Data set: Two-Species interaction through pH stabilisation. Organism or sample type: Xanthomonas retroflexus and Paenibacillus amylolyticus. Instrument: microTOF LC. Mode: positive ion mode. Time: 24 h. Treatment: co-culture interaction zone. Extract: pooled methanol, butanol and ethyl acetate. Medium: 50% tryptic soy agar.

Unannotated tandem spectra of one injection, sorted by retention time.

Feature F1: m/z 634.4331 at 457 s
247.207 / 100%
291.234 / 79%
248.212 / 22%
292.237 / 18%
133.089 / 11%
121.068 / 11%
209.119 / 10%
335.260 / 9%
165.092 / 8%
177.118 / 8%
147.082 / 7%
273.222 / 6%
149.098 / 5%
135.086 / 4%
491.285 / 4%
289.252 / 4%
191.108 / 3%
175.104 / 3%
336.261 / 3%
221.145 / 3%

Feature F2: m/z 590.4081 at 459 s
247.208 / 100%
291.235 / 91%
121.068 / 29%
292.239 / 27%
248.212 / 23%
209.121 / 17%
165.093 / 13%
133.090 / 12%
177.117 / 12%
147.083 / 8%
273.224 / 6%
447.255 / 6%
163.111 / 5%
207.145 / 5%
135.086 / 5%
221.146 / 5%
122.070 / 5%
149.098 / 4%
335.266 / 4%
315.184 / 4%

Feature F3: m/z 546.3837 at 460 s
247.207 / 100%
291.235 / 65%
248.212 / 23%
121.069 / 17%
209.120 / 16%
165.094 / 13%
292.236 / 12%
147.084 / 11%
135.083 / 6%
403.233 / 6%
177.119 / 6%
119.088 / 6%
335.259 / 5%
149.098 / 5%
133.089 / 5%
163.116 / 4%
273.229 / 3%

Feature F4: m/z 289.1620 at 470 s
198.118 / 100%
197.109 / 28%
199.122 / 23%
183.103 / 9%
182.098 / 6%
180.084 / 6%
181.089 / 6%

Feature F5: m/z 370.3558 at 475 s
142.162 / 100%
202.183 / 37%
100.115 / 34%
143.165 / 18%
203.186 / 4%

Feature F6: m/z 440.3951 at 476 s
340.323 / 100%
283.266 / 75%
341.327 / 19%
284.269 / 17%
300.292 / 13%
102.093 / 7%
301.294 / 4%
342.330 / 3%
384.354 / 2%
123.120 / 2%
184.171 / 2%

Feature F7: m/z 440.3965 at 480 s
340.324 / 100%
283.266 / 78%
341.327 / 17%
300.293 / 15%
284.270 / 13%
102.095 / 4%
301.298 / 3%

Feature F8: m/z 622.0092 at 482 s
297.244 / 100%
540.005 / 98%
558.023 / 55%
393.968 / 38%
477.988 / 34%
349.181 / 31%
455.988 / 23%
541.011 / 22%
476.000 / 22%
331.959 / 19%
290.930 / 19%
298.244 / 18%
289.953 / 17%
119.091 / 16%
350.184 / 16%
311.949 / 15%

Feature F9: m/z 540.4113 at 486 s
340.323 / 100%
283.266 / 38%
341.326 / 22%
284.268 / 6%
366.337 / 5%
123.120 / 4%
102.093 / 3%
342.328 / 3%
300.291 / 2%

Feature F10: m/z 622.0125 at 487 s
540.009 / 100%
477.987 / 70%
476.000 / 38%
558.015 / 38%
393.969 / 32%
413.979 / 32%
415.974 / 30%
455.988 / 23%
331.955 / 23%
619.447 / 19%

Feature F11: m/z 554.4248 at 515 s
340.325 / 100%
283.267 / 35%
341.327 / 17%
284.269 / 5%
366.338 / 5%
123.120 / 4%
102.094 / 4%

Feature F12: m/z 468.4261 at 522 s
368.355 / 100%
311.295 / 60%
369.356 / 29%
328.323 / 14%
312.300 / 14%
329.326 / 5%
102.094 / 3%
370.356 / 2%

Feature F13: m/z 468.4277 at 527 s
368.355 / 100%
311.297 / 66%
369.356 / 25%
328.322 / 17%
312.298 / 12%
102.094 / 5%
370.361 / 4%
329.326 / 4%

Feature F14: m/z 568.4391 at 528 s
368.355 / 100%
311.297 / 34%
369.356 / 27%
123.120 / 7%
312.300 / 7%
102.094 / 5%
394.370 / 5%
328.321 / 4%
370.356 / 3%

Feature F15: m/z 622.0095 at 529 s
540.011 / 100%
477.990 / 76%
475.998 / 37%
393.974 / 35%
455.988 / 31%
558.013 / 28%
331.956 / 26%
289.945 / 17%
333.953 / 16%

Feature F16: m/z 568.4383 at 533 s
368.355 / 100%
311.297 / 29%
369.357 / 25%
312.302 / 8%
394.371 / 5%
102.094 / 4%
328.323 / 4%
123.119 / 3%
370.360 / 3%

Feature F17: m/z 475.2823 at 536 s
251.049 / 100%
307.112 / 92%
363.175 / 62%
252.053 / 15%
308.118 / 12%
364.179 / 12%
365.174 / 3%

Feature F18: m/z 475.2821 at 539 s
251.050 / 100%
307.112 / 92%
363.174 / 67%
364.177 / 16%
252.053 / 13%
308.116 / 13%
309.114 / 3%
253.054 / 2%
365.177 / 2%
175.018 / 2%

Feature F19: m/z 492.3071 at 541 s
363.174 / 100%
307.111 / 62%
251.050 / 45%
364.176 / 23%
419.238 / 13%
308.117 / 10%
252.052 / 6%
365.178 / 4%
420.237 / 3%

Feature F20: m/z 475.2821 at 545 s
251.049 / 100%
307.112 / 91%
363.173 / 69%
308.113 / 19%
364.176 / 18%
252.053 / 14%
309.115 / 2%
147.122 / 2%

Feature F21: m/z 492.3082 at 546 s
363.175 / 100%
307.112 / 56%
251.050 / 43%
364.177 / 22%
419.237 / 13%
308.117 / 11%
420.239 / 5%
252.056 / 4%
365.180 / 3%

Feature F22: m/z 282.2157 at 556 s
134.100 / 100%
211.137 / 24%
210.130 / 17%
135.102 / 9%
212.141 / 4%
106.067 / 3%
169.091 / 2%
224.145 / 2%

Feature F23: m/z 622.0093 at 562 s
540.008 / 100%
219.176 / 76%
511.361 / 53%
477.990 / 52%
512.357 / 38%
475.991 / 33%
558.012 / 26%
393.975 / 24%
220.176 / 21%
333.958 / 18%

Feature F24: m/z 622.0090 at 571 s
540.005 / 100%
477.989 / 50%
413.978 / 34%
558.021 / 33%
393.970 / 30%
415.978 / 19%
475.993 / 17%

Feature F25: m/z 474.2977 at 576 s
362.189 / 100%
306.128 / 55%
250.066 / 30%
363.190 / 19%
307.125 / 10%
418.250 / 9%
251.062 / 5%
364.194 / 3%
419.249 / 3%

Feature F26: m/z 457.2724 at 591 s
401.224 / 100%
345.162 / 83%
402.227 / 27%
289.101 / 26%
346.164 / 14%
403.232 / 6%
290.101 / 4%
233.156 / 4%
347.166 / 3%

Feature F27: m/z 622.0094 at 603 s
540.002 / 100%
477.991 / 59%
558.013 / 56%
413.981 / 31%
393.970 / 30%
455.991 / 25%
331.958 / 25%
475.995 / 23%

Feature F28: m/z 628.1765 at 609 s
355.070 / 100%
299.063 / 53%
223.065 / 43%
285.010 / 39%
356.071 / 39%
225.046 / 33%
281.054 / 20%
359.030 / 20%
267.001 / 19%
357.068 / 16%
341.017 / 13%
300.064 / 10%
286.012 / 9%
207.036 / 8%
360.030 / 8%
371.101 / 7%
301.059 / 7%
224.066 / 6%
282.051 / 5%
226.046 / 5%
429.085 / 5%
287.009 / 4%

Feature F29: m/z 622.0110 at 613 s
219.175 / 100%
540.006 / 82%
402.251 / 49%
244.144 / 42%
477.986 / 40%
393.970 / 39%
558.014 / 35%
379.261 / 28%
455.983 / 28%
267.140 / 23%
403.254 / 21%
475.991 / 21%
323.200 / 16%
369.274 / 15%
331.956 / 14%
220.181 / 13%
380.269 / 13%
415.975 / 13%
413.983 / 12%
287.953 / 12%
541.003 / 11%
351.955 / 10%

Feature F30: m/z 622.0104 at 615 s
540.005 / 100%
477.989 / 58%
558.017 / 33%
475.996 / 32%
455.989 / 25%
393.971 / 24%
415.967 / 21%
413.976 / 20%
331.955 / 19%
219.177 / 19%
541.007 / 18%
351.963 / 15%
289.951 / 12%
125.993 / 11%
269.942 / 10%
352.947 / 10%
402.250 / 10%
395.963 / 10%
457.983 / 9%
311.951 / 8%
291.941 / 8%
411.982 / 8%

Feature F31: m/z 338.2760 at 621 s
134.100 / 100%
267.196 / 51%
256.267 / 33%
266.194 / 32%

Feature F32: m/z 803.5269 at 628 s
413.267 / 100%
414.269 / 26%
301.142 / 12%
415.273 / 4%

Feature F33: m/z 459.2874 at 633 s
347.179 / 100%
291.117 / 95%
235.054 / 72%
292.120 / 19%
348.183 / 17%
236.058 / 10%
147.120 / 3%
349.185 / 2%
403.238 / 2%
293.123 / 2%
159.021 / 2%

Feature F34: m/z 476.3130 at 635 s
347.178 / 100%
291.116 / 41%
235.054 / 19%
348.181 / 18%
403.241 / 12%
292.121 / 5%
349.184 / 4%
404.243 / 3%
236.057 / 2%

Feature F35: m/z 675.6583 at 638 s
338.344 / 100%
321.316 / 32%
303.306 / 27%
339.347 / 26%
322.319 / 8%
304.310 / 6%
240.236 / 5%
212.203 / 4%
340.352 / 4%
282.282 / 4%
254.250 / 4%
268.264 / 4%
218.123 / 4%
226.218 / 3%
135.118 / 3%
149.135 / 3%
233.228 / 3%
198.189 / 2%
163.151 / 2%
114.094 / 2%
139.115 / 2%
195.179 / 2%

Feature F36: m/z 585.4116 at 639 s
219.177 / 100%
305.191 / 26%
379.264 / 18%
249.127 / 18%
323.202 / 18%
267.141 / 14%
529.363 / 13%
220.183 / 11%
508.294 / 8%
173.099 / 7%
511.354 / 6%
530.369 / 6%
163.116 / 6%
203.145 / 5%

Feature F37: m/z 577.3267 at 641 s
449.224 / 100%
505.286 / 78%
393.162 / 29%
506.292 / 20%
450.228 / 19%
337.101 / 9%
394.165 / 8%
465.219 / 5%
315.117 / 5%
371.179 / 4%
259.055 / 3%
561.352 / 3%

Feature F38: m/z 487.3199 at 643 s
375.210 / 100%
319.148 / 39%
376.211 / 20%
431.269 / 11%
263.085 / 11%
320.147 / 7%
485.378 / 5%

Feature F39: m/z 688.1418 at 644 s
355.072 / 100%
359.031 / 87%
285.012 / 78%
299.064 / 70%
223.066 / 66%
225.047 / 61%
360.029 / 51%
356.072 / 43%
341.019 / 43%
357.067 / 30%
267.000 / 25%
281.055 / 25%
149.048 / 23%
286.013 / 22%
361.027 / 21%
300.063 / 21%
342.018 / 20%
167.059 / 20%
400.983 / 19%
239.097 / 18%
207.035 / 17%
418.992 / 17%

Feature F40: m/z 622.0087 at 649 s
540.004 / 100%
477.986 / 56%
413.978 / 35%
558.016 / 34%
415.972 / 29%
475.990 / 26%
393.975 / 22%
455.986 / 20%
351.966 / 15%
289.951 / 13%
331.961 / 12%
290.928 / 11%
245.937 / 11%
329.962 / 11%
478.992 / 10%
287.943 / 10%
505.289 / 9%
269.935 / 9%
457.990 / 9%
416.970 / 9%
353.949 / 9%

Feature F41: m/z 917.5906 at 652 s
259.172 / 100%
260.175 / 23%
415.175 / 10%
471.237 / 8%
527.303 / 7%
203.110 / 6%
261.179 / 4%
219.177 / 3%
563.221 / 3%
472.238 / 2%
416.178 / 2%

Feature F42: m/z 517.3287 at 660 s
363.172 / 100%
307.110 / 67%
251.047 / 47%
364.175 / 25%
419.233 / 12%
308.115 / 11%
252.053 / 7%
365.171 / 5%
477.312 / 3%
420.240 / 3%

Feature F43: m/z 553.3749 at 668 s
497.280 / 100%
498.280 / 37%
441.219 / 25%
499.285 / 9%
307.110 / 6%
442.221 / 6%
364.172 / 6%
551.388 / 5%

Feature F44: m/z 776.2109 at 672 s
355.071 / 100%
299.062 / 40%
356.071 / 30%
359.030 / 28%
223.065 / 22%
285.011 / 22%
281.053 / 18%
341.018 / 18%
225.046 / 14%
357.068 / 14%
267.000 / 13%
429.086 / 13%
371.101 / 11%
300.064 / 9%
360.030 / 9%
342.017 / 6%
430.087 / 5%
297.082 / 5%
301.060 / 5%
224.065 / 5%
361.025 / 5%
286.012 / 4%

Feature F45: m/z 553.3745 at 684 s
313.184 / 100%
314.186 / 21%
315.180 / 4%
263.200 / 4%
312.175 / 2%

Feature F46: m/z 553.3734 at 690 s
313.183 / 100%
314.186 / 20%
315.182 / 8%
263.200 / 6%
312.175 / 4%

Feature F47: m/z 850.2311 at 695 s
355.071 / 100%
299.063 / 35%
356.071 / 34%
359.031 / 28%
429.086 / 18%
223.065 / 16%
371.101 / 16%
285.011 / 16%
357.067 / 14%
341.019 / 13%
281.054 / 13%
360.028 / 11%
225.047 / 10%
430.086 / 7%
373.090 / 7%
267.001 / 7%
300.063 / 7%
361.025 / 6%
297.082 / 6%
415.037 / 5%
372.103 / 5%
431.085 / 5%

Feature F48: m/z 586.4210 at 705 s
474.313 / 100%
418.253 / 51%
475.316 / 38%
362.189 / 32%
530.373 / 26%
306.129 / 13%
419.254 / 12%
531.380 / 7%
363.192 / 7%
476.322 / 4%
250.070 / 4%
282.163 / 4%
420.251 / 3%
324.213 / 2%
226.098 / 2%
307.126 / 2%

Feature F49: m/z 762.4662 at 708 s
355.072 / 100%
299.063 / 66%
223.066 / 42%
356.072 / 40%
225.048 / 37%
359.032 / 30%
285.012 / 29%
281.053 / 26%
357.070 / 22%
267.001 / 21%
300.066 / 17%
341.021 / 12%
360.033 / 11%
224.066 / 10%
429.089 / 10%
286.012 / 10%
371.104 / 10%
207.036 / 8%
301.064 / 8%
297.085 / 7%
287.009 / 7%
282.052 / 7%

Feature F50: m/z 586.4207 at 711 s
474.313 / 100%
475.317 / 33%
418.252 / 31%
530.374 / 28%
362.189 / 13%
531.388 / 11%
419.256 / 9%
306.128 / 7%
476.317 / 5%

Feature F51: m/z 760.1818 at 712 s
355.071 / 100%
299.063 / 74%
223.067 / 45%
281.054 / 30%
356.073 / 29%
225.048 / 24%
285.011 / 21%
300.068 / 17%
357.072 / 16%
371.101 / 14%
429.089 / 12%
224.067 / 12%
267.004 / 11%
359.032 / 10%
282.056 / 10%
297.084 / 9%
207.033 / 9%
301.061 / 8%
373.093 / 8%
497.280 / 7%
341.018 / 6%
226.047 / 5%

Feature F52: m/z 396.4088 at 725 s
340.360 / 100%
284.295 / 54%
341.362 / 32%

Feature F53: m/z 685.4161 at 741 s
497.270 / 100%
552.330 / 82%
609.396 / 81%
496.267 / 78%
553.334 / 69%

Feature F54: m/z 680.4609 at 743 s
551.328 / 100%
495.264 / 100%
607.389 / 44%
439.204 / 36%
496.270 / 33%
552.330 / 31%
608.397 / 19%
383.142 / 16%
663.457 / 13%
440.213 / 10%
664.460 / 8%
497.272 / 7%
553.327 / 6%
327.078 / 5%
609.395 / 5%

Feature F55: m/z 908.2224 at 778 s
355.069 / 100%
299.063 / 49%
359.030 / 33%
285.011 / 23%
356.069 / 23%
357.068 / 23%
223.066 / 22%
281.051 / 19%
341.019 / 19%
371.104 / 14%
429.086 / 14%
225.050 / 13%
266.999 / 12%
360.029 / 11%
300.064 / 10%
373.092 / 9%
372.105 / 8%
361.025 / 8%
430.090 / 7%
297.084 / 7%
301.060 / 6%
207.036 / 6%

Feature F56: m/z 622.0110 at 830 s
540.004 / 100%
477.990 / 53%
558.016 / 36%
393.972 / 35%
455.984 / 24%
331.957 / 24%
475.993 / 20%
351.958 / 19%
413.976 / 17%
541.004 / 14%
415.970 / 13%
289.949 / 12%
269.937 / 10%
457.981 / 10%
290.929 / 10%
274.936 / 9%
125.994 / 9%
329.962 / 9%
349.960 / 7%
373.968 / 7%
391.977 / 7%
411.984 / 7%

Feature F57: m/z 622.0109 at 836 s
540.004 / 100%
477.990 / 32%
393.972 / 30%
558.017 / 26%
475.995 / 23%
331.956 / 20%
455.989 / 20%
413.973 / 19%
415.970 / 12%
351.964 / 11%
289.942 / 10%
541.009 / 10%
457.983 / 9%
329.957 / 9%
478.984 / 8%
269.936 / 8%
290.929 / 8%
267.946 / 7%
204.974 / 7%
373.970 / 6%
291.941 / 6%
353.960 / 6%
